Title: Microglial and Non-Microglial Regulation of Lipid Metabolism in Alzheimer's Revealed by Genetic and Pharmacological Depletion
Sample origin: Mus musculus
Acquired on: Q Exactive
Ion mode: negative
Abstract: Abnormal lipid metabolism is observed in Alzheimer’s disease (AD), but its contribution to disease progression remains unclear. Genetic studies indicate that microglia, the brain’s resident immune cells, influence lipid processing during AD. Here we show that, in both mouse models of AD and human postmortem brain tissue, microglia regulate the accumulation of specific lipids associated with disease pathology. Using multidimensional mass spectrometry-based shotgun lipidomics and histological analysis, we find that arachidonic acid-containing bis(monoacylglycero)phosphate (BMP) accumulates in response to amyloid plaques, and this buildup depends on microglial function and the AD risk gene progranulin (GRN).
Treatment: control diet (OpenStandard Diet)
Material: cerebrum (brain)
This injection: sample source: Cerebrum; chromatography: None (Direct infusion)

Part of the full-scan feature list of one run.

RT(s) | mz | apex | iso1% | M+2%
177 | 798.964 | 1.7e4 | - | -
177 | 971.941 | 2.1e4 | - | -
177 | 802.558 | 2.1e4 | - | -
177 | 961.938 | 1.9e4 | - | -
177 | 936.839 | 1.9e4 | - | -
177 | 566.988 | 1.5e4 | - | -
179 | 586.974 | 2.2e4 | - | -
179 | 896.980 | 2.0e4 | - | -
179 | 690.962 | 2.0e4 | - | -
180 | 785.550 | 2.1e4 | - | -
180 | 635.447 | 2.0e4 | - | -
180 | 708.944 | 1.9e4 | - | -
180 | 557.332 | 1.7e4 | - | -
180 | 722.969 | 2.1e4 | - | -
180 | 872.838 | 2.1e4 | - | -
180 | 749.993 | 2.1e4 | - | -
180 | 954.840 | 2.1e4 | - | -
181 | 683.936 | 2.0e4 | - | -
182 | 933.921 | 1.9e4 | - | -
182 | 773.530 | 2.2e4 | - | -
182 | 751.000 | 2.1e4 | - | -
182 | 573.958 | 2.0e4 | - | -
182 | 711.365 | 1.9e4 | - | -
183 | 638.293 | 2.2e4 | - | -
183 | 833.927 | 2.1e4 | - | -
183 | 806.528 | 2.0e4 | - | -
183 | 795.952 | 2.0e4 | - | -
183 | 602.316 | 1.9e4 | - | -
184 | 894.923 | 2.1e4 | - | -
184 | 676.964 | 1.9e4 | - | -
184 | 742.441 | 1.9e4 | - | -
184 | 557.964 | 1.7e4 | - | -
185 | 814.558 | 1.9e4 | - | -
186 | 749.493 | 2.2e4 | - | -
187 | 802.557 | 2.2e4 | - | -
187 | 828.932 | 2.0e4 | - | -
187 | 785.550 | 1.7e4 | - | -
188 | 942.805 | 1.8e4 | - | -
188 | 786.962 | 1.7e4 | - | -
188 | 977.930 | 1.6e4 | - | -
189 | 911.939 | 1.9e4 | - | -
189 | 893.930 | 2.1e4 | - | -
189 | 936.839 | 2.0e4 | - | -
189 | 750.498 | 2.0e4 | 124 | -
189 | 681.959 | 1.9e4 | - | -
189 | 764.521 | 1.9e4 | - | -
189 | 822.963 | 1.9e4 | - | -
189 | 631.962 | 1.8e4 | - | -
189 | 643.947 | 1.7e4 | - | -
189 | 688.480 | 1.5e4 | - | -
190 | 592.450 | 2.2e4 | - | -
190 | 866.951 | 1.9e4 | - | -
190 | 844.560 | 1.9e4 | - | -
191 | 690.962 | 2.1e4 | - | -
191 | 954.839 | 1.7e4 | - | -
191 | 879.603 | 1.3e4 | - | -
192 | 770.969 | 2.0e4 | - | -
192 | 733.933 | 2.0e4 | - | -
192 | 736.484 | 1.9e4 | - | -
192 | 911.888 | 1.5e4 | - | -
193 | 773.530 | 2.1e4 | - | -
194 | 595.913 | 1.9e4 | - | -
194 | 570.982 | 1.9e4 | - | -
194 | 912.930 | 1.8e4 | - | -
194 | 566.988 | 1.8e4 | - | -
194 | 867.928 | 2.2e4 | - | -
194 | 806.529 | 2.1e4 | - | -
194 | 695.907 | 2.1e4 | - | -
194 | 811.946 | 1.9e4 | - | -
194 | 961.937 | 1.8e4 | - | -
195 | 798.964 | 2.2e4 | - | -
195 | 617.401 | 2.1e4 | - | -
195 | 757.936 | 2.1e4 | - | -
195 | 642.447 | 2.1e4 | - | -
195 | 971.942 | 1.8e4 | - | -
195 | 699.494 | 1.5e4 | - | -
195 | 556.947 | 1.8e4 | - | -
196 | 636.970 | 2.2e4 | - | -
196 | 838.955 | 1.5e4 | - | -
196 | 585.325 | 2.0e4 | - | -
196 | 756.971 | 1.9e4 | - | -
196 | 616.985 | 1.5e4 | - | -
197 | 974.915 | 1.9e4 | - | -
197 | 894.922 | 1.5e4 | - | -
197 | 688.480 | 2.1e4 | - | -
197 | 784.966 | 1.8e4 | - | -
197 | 772.965 | 1.7e4 | - | -
198 | 844.559 | 1.7e4 | - | -
198 | 901.541 | 1.6e4 | - | -
198 | 806.969 | 1.6e4 | - | -
199 | 943.926 | 2.2e4 | - | -
199 | 578.912 | 1.6e4 | - | -
200 | 778.899 | 2.2e4 | - | -
200 | 722.512 | 2.2e4 | - | -
200 | 958.937 | 2.1e4 | - | -
200 | 582.963 | 2.1e4 | - | -
200 | 893.931 | 2.0e4 | - | -
200 | 742.536 | 1.8e4 | - | -
200 | 718.463 | 2.2e4 | - | -
200 | 942.805 | 2.2e4 | - | -
200 | 640.966 | 2.1e4 | - | -
200 | 850.957 | 2.0e4 | - | -
200 | 977.930 | 1.9e4 | - | -
200 | 565.951 | 1.8e4 | - | -
200 | 568.437 | 1.8e4 | - | -
201 | 616.968 | 2.1e4 | - | -
201 | 866.951 | 1.9e4 | - | -
201 | 871.948 | 1.9e4 | - | -
201 | 765.565 | 2.2e4 | - | -
202 | 674.482 | 2.0e4 | - | -
203 | 944.939 | 2.0e4 | - | -
203 | 872.959 | 1.8e4 | - | -
203 | 936.839 | 1.7e4 | - | -
203 | 616.984 | 1.7e4 | - | -
203 | 924.919 | 1.6e4 | - | -
204 | 814.558 | 2.1e4 | - | -
204 | 614.988 | 2.1e4 | - | -
204 | 800.541 | 2.0e4 | - | -
204 | 590.968 | 1.9e4 | - | -
205 | 575.442 | 2.2e4 | - | -
206 | 778.899 | 1.9e4 | - | -
206 | 620.977 | 1.8e4 | - | -
206 | 622.975 | 1.7e4 | - | -
206 | 860.433 | 1.9e4 | - | -
207 | 718.464 | 2.1e4 | - | -
207 | 956.941 | 1.7e4 | - | -
207 | 632.949 | 1.6e4 | - | -
207 | 761.948 | 1.8e4 | - | -
208 | 983.916 | 2.1e4 | - | -
208 | 828.933 | 2.1e4 | - | -
208 | 646.995 | 2.0e4 | - | -
208 | 593.234 | 2.0e4 | - | -
208 | 896.980 | 1.9e4 | - | -
209 | 866.951 | 2.2e4 | - | -
209 | 871.948 | 1.7e4 | - | -
209 | 784.966 | 1.7e4 | - | -
210 | 886.604 | 2.1e4 | - | -
210 | 911.939 | 2.1e4 | - | -
210 | 681.471 | 2.1e4 | - | -
211 | 573.958 | 1.8e4 | - | -
211 | 722.511 | 2.0e4 | - | -
212 | 912.931 | 2.0e4 | - | -
212 | 809.550 | 1.8e4 | - | -
214 | 804.972 | 2.2e4 | - | -
214 | 575.442 | 2.1e4 | - | -
214 | 954.838 | 2.1e4 | - | -
214 | 826.513 | 2.0e4 | - | -
214 | 886.921 | 2.2e4 | - | -
214 | 822.963 | 2.2e4 | - | -
214 | 822.925 | 1.9e4 | - | -
215 | 743.940 | 2.1e4 | - | -
215 | 638.293 | 2.1e4 | - | -
215 | 828.933 | 2.0e4 | - | -
215 | 888.953 | 1.7e4 | - | -
215 | 593.234 | 1.9e4 | - | -
216 | 688.480 | 2.1e4 | - | -
216 | 860.432 | 2.0e4 | - | -
216 | 672.972 | 1.9e4 | - | -
216 | 746.989 | 2.0e4 | - | -
217 | 550.977 | 2.2e4 | - | -
217 | 879.498 | 2.0e4 | - | -
217 | 933.920 | 2.0e4 | - | -
220 | 944.884 | 2.2e4 | - | -
220 | 554.988 | 1.8e4 | - | -
221 | 821.854 | 2.1e4 | - | -
221 | 681.442 | 2.1e4 | - | -
222 | 570.981 | 2.2e4 | - | -
222 | 833.514 | 2.1e4 | - | -
222 | 716.979 | 2.1e4 | - | -
223 | 806.969 | 2.0e4 | - | -
223 | 730.977 | 2.0e4 | - | -
224 | 681.471 | 2.0e4 | - | -
224 | 746.989 | 1.9e4 | - | -
225 | 860.635 | 2.2e4 | - | -
225 | 714.964 | 2.0e4 | - | -
226 | 572.978 | 2.2e4 | - | -
226 | 632.950 | 2.1e4 | - | -
228 | 872.838 | 2.2e4 | - | -
229 | 850.957 | 2.2e4 | - | -
232 | 936.838 | 1.9e4 | - | -
233 | 850.957 | 2.0e4 | - | -
233 | 666.982 | 2.1e4 | - | -
234 | 940.827 | 2.1e4 | - | -
236 | 676.965 | 2.0e4 | - | -
236 | 706.974 | 2.0e4 | - | -
237 | 898.958 | 1.8e4 | - | -
